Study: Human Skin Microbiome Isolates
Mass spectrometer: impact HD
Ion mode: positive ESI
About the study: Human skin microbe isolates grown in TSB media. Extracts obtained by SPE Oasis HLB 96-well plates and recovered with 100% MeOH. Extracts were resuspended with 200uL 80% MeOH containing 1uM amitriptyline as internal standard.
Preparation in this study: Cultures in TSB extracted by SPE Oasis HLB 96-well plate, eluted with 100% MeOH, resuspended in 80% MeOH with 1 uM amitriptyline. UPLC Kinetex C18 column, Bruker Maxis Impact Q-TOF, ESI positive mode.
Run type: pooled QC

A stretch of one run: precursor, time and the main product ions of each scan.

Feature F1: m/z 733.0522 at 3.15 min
strong (>30%): 130.9793 148.9908 377.0077 622.0287 644.0107
medium (5-30%): 167.0031 386.0158 602.0227 623.0332
weak (<5%): 112.9662 115.0127 131.9834 223.0330 376.7115 397.0196 624.0367 641.0069 645.0068 677.9896

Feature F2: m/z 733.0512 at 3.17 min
strong (>30%): 130.9792 148.9909 377.0079 622.0289 644.0090
medium (5-30%): 167.0029 386.0127 602.0220 623.0320
weak (<5%): 86.0688 115.0124 127.0627 223.0319 376.6961 378.0050 397.0243 603.0239 624.0381 641.0064 645.0099 677.9904 697.9956

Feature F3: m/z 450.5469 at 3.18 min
strong (>30%): 130.9787 148.9922 167.0037 187.0088 205.0220 223.0344
medium (5-30%): 70.0347 84.0539 112.9650 129.0791 164.9650 166.9596 206.0202 211.1249 224.0333 287.1283 359.0020

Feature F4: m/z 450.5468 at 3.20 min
strong (>30%): 130.9790 148.9902 187.0093 205.0209 223.0326
medium (5-30%): 112.9682 167.0026 184.9716 207.0302 311.9393 405.0190

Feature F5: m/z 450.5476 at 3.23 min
strong (>30%): 130.9790 148.9915 187.0091 205.0219 223.0332
medium (5-30%): 112.9662 127.0642 149.9926 167.0039 188.0106 189.0237 224.0357 241.0530 377.0049 405.0190

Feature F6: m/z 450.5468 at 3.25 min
strong (>30%): 130.9796 148.9928 187.0104 205.0230 223.0344
medium (5-30%): 84.0526 98.9504 110.0467 150.9895 167.0029 393.9585

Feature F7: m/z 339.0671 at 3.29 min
strong (>30%): 154.0402 155.0488 156.0569 339.0660
medium (5-30%): 65.0089 93.0074 108.0192 120.0200 126.0423 136.0163 148.0291 150.0326 157.0290 183.9875 201.0383 218.0082 258.0605 273.0854
weak (<5%): 84.0548 110.0101 125.0341 127.0273 130.9783 138.0343 140.0238 141.0312 148.9921 150.9860 157.0646 167.0069 170.0370 184.9886 198.0070 247.0334 274.0858

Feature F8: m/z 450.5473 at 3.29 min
strong (>30%): 130.9790 148.9908 187.0102 205.0215 223.0337
medium (5-30%): 70.0352 112.9685 130.0836 155.0611 156.9965 157.9941 167.0030 169.0007 188.0146 206.0325 247.0730 405.0266

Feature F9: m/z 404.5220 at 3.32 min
strong (>30%): 130.9784 148.9914 164.9646 211.1301
medium (5-30%): 84.0520 110.0479 134.9545 146.9548 167.0026 191.0068 197.1109 205.0221 317.1347 329.1317 401.1780

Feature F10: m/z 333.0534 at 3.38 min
strong (>30%): 333.0520
medium (5-30%): 130.9807 156.0560 164.9670 177.0319 223.0493 241.0645 259.0872
weak (<5%): 110.0469 148.9923 153.0262 170.0363 180.0406 202.0262 205.0234

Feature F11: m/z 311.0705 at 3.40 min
strong (>30%): 108.0195 155.9909 156.0565
medium (5-30%): 92.0228 127.0268 141.0315 154.0407 155.0483 157.0597 173.0392 218.0070 230.0655 245.0886 311.0700
weak (<5%): 93.0294 109.0229 110.0350 126.0436 156.9940 157.0292

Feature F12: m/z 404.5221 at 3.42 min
strong (>30%): 130.9789 148.9898 164.9659 187.9819 211.1288 317.1325
medium (5-30%): 116.9360 129.0801 167.0008 205.0216 223.0354 299.1505 347.1448 393.9630

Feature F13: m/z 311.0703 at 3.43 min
strong (>30%): 108.0191 156.0564
medium (5-30%): 92.0230 141.0314 154.0403 155.0481 155.9917 173.0385 218.0086 230.0648 245.0889 311.0713
weak (<5%): 93.0284 109.0233 126.0451 127.0267 148.9921 156.9935 157.0278 157.0592 238.0724

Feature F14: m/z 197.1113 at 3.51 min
strong (>30%): 70.0364 98.0340 124.0887 154.0526 197.1114
medium (5-30%): 72.0513 72.9056 92.9926 98.9502 99.0391 100.0499 106.9823 116.9635 124.9952 130.9793 132.9361 137.0497 141.1168 142.9334 150.9486 153.0442 155.0080 155.0593 167.0046 169.1136 173.9623 174.9668 180.0824 195.0954
weak (<5%): 138.9957 155.9530

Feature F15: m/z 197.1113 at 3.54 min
strong (>30%): 70.0358 98.0338 124.0888 154.0532 197.1110
medium (5-30%): 71.0412 72.0510 92.9959 98.9494 100.0490 112.0867 116.9624 124.9944 130.9779 132.9365 134.9751 136.9968 138.9979 141.1170 142.9325 150.9500 152.0862 153.0437 155.0081 155.0577 165.0196 169.1145 195.0949
weak (<5%): 99.0360 112.0023 121.0110 135.0714 147.0034 148.9943 155.9564

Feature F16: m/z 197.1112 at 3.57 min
strong (>30%): 70.0360 98.0346 98.9500 154.0527
medium (5-30%): 68.0211 72.0512 72.9084 100.0494 110.0454 112.0001 116.9605 124.0883 124.9937 125.0900 130.9778 132.9359 136.9968 137.0488 138.9954 141.1159 142.9330 148.9905 150.9484 152.0860 153.0452 155.0560 155.9566 169.0758 169.1124 197.1121
weak (<5%): 112.9638 137.0849 138.0543

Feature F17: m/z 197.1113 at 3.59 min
strong (>30%): 70.0363 98.0339 124.0893 154.0530 169.1143
medium (5-30%): 72.0511 82.0376 98.9494 99.0378 100.0492 109.0640 112.0043 116.9602 121.0057 124.9942 125.0491 126.0546 132.9349 134.9724 136.9943 137.0508 141.1176 142.9329 150.9474 152.9862 153.0466 155.0107 155.0574 197.1112
weak (<5%): 70.9274 104.9681 180.0816 195.0994

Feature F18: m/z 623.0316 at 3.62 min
strong (>30%): 477.9852 540.0032 558.0149 623.0315
medium (5-30%): 289.9312 331.9441 351.9516 353.9471 393.9637 413.9706 415.9664 455.9830 457.9789 475.9894 541.0067
weak (<5%): 125.9683 269.9244 287.9355 290.9160 291.9278 309.9399 311.9369 329.9495 333.9388 373.9554 391.9670 395.9602 478.9845

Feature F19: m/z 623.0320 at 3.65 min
strong (>30%): 477.9853 540.0036 558.0150 623.0312
medium (5-30%): 289.9316 331.9435 351.9516 393.9642 413.9708 415.9664 455.9826 457.9788 475.9895 541.0069
weak (<5%): 125.9682 269.9246 287.9369 290.9164 291.9268 329.9489 333.9395 353.9469 373.9565 395.9603 478.9819

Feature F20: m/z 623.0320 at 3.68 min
strong (>30%): 477.9852 540.0034 558.0148 623.0315
medium (5-30%): 289.9323 331.9440 351.9521 393.9638 413.9702 415.9666 455.9826 457.9789 475.9899 541.0059
weak (<5%): 125.9684 269.9240 287.9364 290.9158 291.9268 329.9484 353.9466 373.9578 395.9602

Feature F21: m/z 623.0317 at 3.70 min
strong (>30%): 477.9853 540.0035 558.0148 623.0316
medium (5-30%): 125.9683 269.9242 289.9326 290.9161 291.9278 329.9492 331.9443 351.9508 353.9478 393.9637 413.9703 415.9662 455.9832 457.9784 475.9896 541.0068
weak (<5%): 287.9364 309.9408 311.9364 333.9404 352.9368 373.9566 395.9607 478.9835

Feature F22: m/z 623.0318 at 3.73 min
strong (>30%): 477.9856 540.0037 558.0145 623.0315
medium (5-30%): 269.9250 289.9315 331.9450 351.9518 393.9633 413.9717 415.9662 455.9821 457.9789 475.9898 541.0057
weak (<5%): 125.9681 274.9203 287.9360 290.9161 291.9280 311.9368 329.9480 333.9396 349.9555 352.9376 353.9471 373.9568 391.9689 395.9587

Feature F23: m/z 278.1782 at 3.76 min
strong (>30%): 91.0276 105.0448 117.0460 155.0651 179.0666 191.0680 204.0762 205.0842 218.0932 233.1175 278.1779
medium (5-30%): 84.0534 115.0301 129.0471 141.0481 178.0593 190.0597 192.0737 193.0830 203.0689 206.0877 217.0855 219.0965 234.1210
weak (<5%): 92.0313 103.0290 106.0484 118.0496 128.0392 153.0492 156.0685 165.0500 180.0703 207.1000 216.0774 231.1020

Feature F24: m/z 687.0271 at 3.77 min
strong (>30%): 278.1785
medium (5-30%): 86.0691 120.0564 127.0617 130.9772 148.9915 150.9851 155.0595 167.0026 226.1399 279.1835 622.0312
weak (<5%): 129.0807 143.0986 171.0597 234.1233

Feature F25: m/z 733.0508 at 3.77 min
strong (>30%): 130.9793 377.0091 622.0294
medium (5-30%): 148.9905 167.0032 278.1799 386.0145 397.0206 602.0247 623.0298 644.0168
weak (<5%): 70.0355 120.0558 127.0621 150.9873 155.0578 169.0011 171.0596 189.0656 199.0965 223.0334 279.1816 378.0109 641.0036 641.4988 642.0078 677.9987 697.9902

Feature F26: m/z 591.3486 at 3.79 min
strong (>30%): 278.1779
medium (5-30%): 233.1176 279.1814
weak (<5%): 105.0444 117.0467 234.1220 280.1851

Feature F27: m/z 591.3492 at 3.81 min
strong (>30%): 278.1779
medium (5-30%): 233.1175 279.1817
weak (<5%): 91.0278 105.0450 117.0463 234.1212

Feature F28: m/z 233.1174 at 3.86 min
strong (>30%): 91.0272 117.0457 178.0589 191.0682 203.0686 204.0755 205.0822 217.0841 218.0930 233.1186
medium (5-30%): 98.9494 105.0454 115.0292 116.0352 128.0365 129.0495 130.9806 141.0480 153.0498 155.0627 165.0512 179.0681 189.0524 190.0603 192.0709 193.0794 202.0602 215.0689 216.0783 219.0945 231.0995
weak (<5%): 79.0260 131.0636 148.9920 167.0647 175.0219

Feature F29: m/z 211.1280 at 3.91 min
strong (>30%): 70.0357 86.0690 98.0341 114.0669 138.1066 154.0531 183.1317 211.1272
medium (5-30%): 104.9873 112.0019 115.0695 123.0693 126.0565 137.0484 153.0460 155.1339 166.1011
weak (<5%): 72.0152 92.9946 96.0533 98.9504 110.0356 122.9993 125.0461 127.0632 135.0027 148.9893 194.0976 209.1122

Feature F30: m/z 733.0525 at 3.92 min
strong (>30%): 130.9793 148.9911 377.0080 622.0292 644.0119
medium (5-30%): 115.0137 150.9859 167.0023 386.0139 602.0198 623.0377 645.0169
weak (<5%): 131.9845 149.9942 155.0614 156.0507 168.9984 171.0553 211.1266 223.0313 225.0281 244.1199 348.9897 376.6935 378.0093 397.0117 562.0121 624.0324 641.5095 677.9772 697.9988 724.8784

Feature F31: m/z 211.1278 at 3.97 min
strong (>30%): 70.0358 98.0341 114.0676 138.1055 154.0529 183.1314 211.1290
medium (5-30%): 72.0149 72.0520 86.0698 92.9935 93.0429 96.0534 111.0705 112.0022 125.0468 126.0562 127.0630 130.9802 148.9913 153.0469 155.0587 155.1330 165.1169 166.1029 194.1007 197.1105 209.1077
weak (<5%): 89.9880 110.0374 112.9671 113.0443 139.0668 139.1070

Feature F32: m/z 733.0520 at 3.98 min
strong (>30%): 130.9787 148.9910 377.0076 622.0287 644.0117
medium (5-30%): 150.9865 167.0030 223.0334 386.0144 602.0231 623.0291 641.0028 645.0126
weak (<5%): 86.0675 100.9669 115.0123 120.0563 136.0515 143.0949 155.0616 168.0093 168.9964 189.0680 379.0022 397.0190 423.1138 624.0336 679.9754 680.0110

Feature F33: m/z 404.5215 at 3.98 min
strong (>30%): 130.9795 164.9635
medium (5-30%): 116.9394 134.9513 146.9547 148.9906 167.0041 186.9685 197.1129 211.1326 289.9295 291.1267 317.1315

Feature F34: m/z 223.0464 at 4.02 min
strong (>30%): 190.9833 207.0160 208.9963
medium (5-30%): 91.0311 148.9924 151.0042 169.0160 191.9838 192.9801 196.9579 209.9949 210.9911 214.9669
weak (<5%): 73.0186 98.9492 116.9613 118.9728 130.9788 132.9922 149.0231 152.9817 162.9491 164.9653 170.0158 178.9451 189.0016 197.9597 198.9718 208.0149

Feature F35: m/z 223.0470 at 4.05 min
strong (>30%): 190.9839 207.0163 208.9951
medium (5-30%): 73.0174 151.0037 169.0157 189.0041 191.9843 196.9595 208.0165 209.9957 210.9931
weak (<5%): 91.0299 98.9468 118.9744 130.9801 132.9888 136.9876 154.9983 162.9481 167.0363 170.9980 178.9463 180.9611 192.9794 194.9788 198.9713 214.9682

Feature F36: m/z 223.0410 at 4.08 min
strong (>30%): 130.9783 190.9835 207.0148 208.9955
medium (5-30%): 98.9484 148.9928 169.0129 177.0727 194.9812 195.0863

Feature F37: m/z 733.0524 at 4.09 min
strong (>30%): 130.9786 148.9910 377.0068 622.0305 644.0088
medium (5-30%): 150.9872 167.0033 386.0138 602.0258 623.0328 645.0135
weak (<5%): 110.0463 112.9653 115.0121 115.0597 131.9804 143.0968 155.0580 167.0672 187.0114 397.0151 697.9836

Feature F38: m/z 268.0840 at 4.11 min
strong (>30%): 184.0945 212.0909 268.0837
medium (5-30%): 95.0585 98.9489 112.9667 123.0572 130.9782 148.9915 167.0018 185.0970 211.1313 213.0952

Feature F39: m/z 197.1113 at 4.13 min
strong (>30%): 70.0358 98.0344 124.0890 154.0532
medium (5-30%): 71.0437 72.0530 72.9071 92.9936 98.9491 100.0494 116.9615 121.0528 124.9964 125.0912 132.9355 136.9984 141.1167 147.0003 149.0879 150.9478 153.0439 169.1136 197.1106
weak (<5%): 112.9658

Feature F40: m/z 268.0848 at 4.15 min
strong (>30%): 184.0936 212.0909 268.0840
medium (5-30%): 185.0963
weak (<5%): 130.9785 148.9918 156.0607 196.0940 213.0932 240.0867
